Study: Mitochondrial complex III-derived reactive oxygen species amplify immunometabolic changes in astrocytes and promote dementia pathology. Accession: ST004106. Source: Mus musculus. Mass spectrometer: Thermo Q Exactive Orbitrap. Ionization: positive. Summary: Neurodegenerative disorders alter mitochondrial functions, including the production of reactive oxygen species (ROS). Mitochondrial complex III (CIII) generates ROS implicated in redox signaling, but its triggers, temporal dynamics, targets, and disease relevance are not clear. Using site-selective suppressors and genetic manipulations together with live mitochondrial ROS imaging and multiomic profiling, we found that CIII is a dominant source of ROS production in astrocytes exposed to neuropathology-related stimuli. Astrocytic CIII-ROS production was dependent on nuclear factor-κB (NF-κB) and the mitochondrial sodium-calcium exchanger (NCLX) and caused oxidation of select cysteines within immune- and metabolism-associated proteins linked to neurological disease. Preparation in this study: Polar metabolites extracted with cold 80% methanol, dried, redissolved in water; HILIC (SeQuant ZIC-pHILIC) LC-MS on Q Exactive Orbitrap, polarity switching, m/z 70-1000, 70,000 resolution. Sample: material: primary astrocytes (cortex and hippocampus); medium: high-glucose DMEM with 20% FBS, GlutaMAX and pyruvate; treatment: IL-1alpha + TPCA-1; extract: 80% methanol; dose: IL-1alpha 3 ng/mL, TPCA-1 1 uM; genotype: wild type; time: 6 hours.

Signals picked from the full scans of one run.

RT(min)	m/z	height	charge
10.96	312.177	7.8e4	-
10.96	231.064	7.4e4	-
10.96	128.107	6.7e4	-
10.96	308.217	6.2e4	-
10.98	734.567	3.9e5	1
10.98	154.044	3.4e5	-
10.98	349.117	3.3e5	-
10.98	103.086	3.0e5	-
10.98	810.598	2.6e5	1
10.98	703.573	1.8e5	-
10.98	808.582	1.8e5	1
10.98	813.682	1.7e5	-
10.98	200.103	1.7e5	-
10.98	782.567	1.5e5	1
10.98	229.067	1.5e5	-
10.98	786.598	1.4e5	1
10.98	158.165	1.3e5	-
10.98	733.555	1.1e5	-
10.98	126.066	1.1e5	-
10.98	758.567	1.0e5	-
10.98	130.097	1.0e5	-
10.98	284.171	9.1e4	-
10.98	362.083	7.7e4	-
10.98	246.079	7.6e4	-
10.98	167.081	7.2e4	-
10.98	423.074	5.9e4	-
10.98	356.155	5.6e4	-
11.00	199.144	4.4e5	-
11.00	263.049	4.3e5	-
11.00	421.110	4.2e5	-
11.00	290.084	2.2e5	-
11.00	115.086	1.6e5	-
11.00	425.043	1.6e5	-
11.00	416.127	1.4e5	-
11.00	443.092	1.2e5	-
11.00	256.092	1.0e5	-
11.00	215.114	9.0e4	-
11.00	438.107	7.4e4	-
11.00	774.598	6.4e4	-
11.00	166.069	5.9e4	-
